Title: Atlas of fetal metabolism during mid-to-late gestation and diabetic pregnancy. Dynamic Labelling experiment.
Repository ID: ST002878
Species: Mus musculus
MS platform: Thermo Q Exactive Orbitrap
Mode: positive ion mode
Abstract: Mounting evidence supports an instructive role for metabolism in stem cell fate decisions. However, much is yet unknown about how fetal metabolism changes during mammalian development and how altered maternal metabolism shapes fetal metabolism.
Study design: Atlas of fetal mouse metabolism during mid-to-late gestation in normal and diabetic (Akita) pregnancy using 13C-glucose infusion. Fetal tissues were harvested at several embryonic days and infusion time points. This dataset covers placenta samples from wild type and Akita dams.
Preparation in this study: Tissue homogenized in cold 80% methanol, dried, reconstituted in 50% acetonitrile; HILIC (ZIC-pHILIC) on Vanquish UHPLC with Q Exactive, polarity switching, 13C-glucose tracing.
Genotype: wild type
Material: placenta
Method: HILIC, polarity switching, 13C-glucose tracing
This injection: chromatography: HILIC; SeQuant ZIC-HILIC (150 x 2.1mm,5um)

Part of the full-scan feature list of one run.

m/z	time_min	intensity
336.8929	9.18	2.1e4
379.9351	9.18	2.1e4
278.9093	9.18	2.0e4
198.0758	9.18	1.8e4
402.0547	9.18	1.5e4
325.9654	9.18	7.0e3
283.0182	9.23	6.1e4
175.0823	9.23	5.5e4
109.0286	9.23	5.4e4
380.8568	9.23	2.6e4
256.9269	9.23	2.4e4
148.0965	9.23	1.9e4
289.0382	9.23	1.5e4
286.0281	9.23	1.3e4
300.8907	9.23	1.3e4
358.8749	9.23	1.2e4
115.0485	9.23	1.2e4
110.0320	9.23	1.1e4
262.1387	9.23	1.1e4
254.9381	9.23	9.0e3
305.0000	9.23	8.7e3
110.1047	9.23	7.5e3
294.2056	9.23	7.2e3
116.1071	9.29	7.8e3
127.0502	9.29	7.6e3
182.0843	9.29	7.3e3
447.0663	9.34	1.1e5
112.0507	9.34	7.3e4
562.1532	9.34	7.1e4
142.9479	9.34	6.8e4
346.0400	9.34	5.3e4
584.1352	9.34	2.0e4
262.9062	9.34	1.5e4
205.1545	9.40	7.2e4
343.1908	9.40	5.6e4
631.1479	9.40	5.0e4
176.9612	9.40	3.7e4
244.0291	9.40	1.3e4
249.0460	9.40	1.1e4
246.0360	9.40	1.0e4
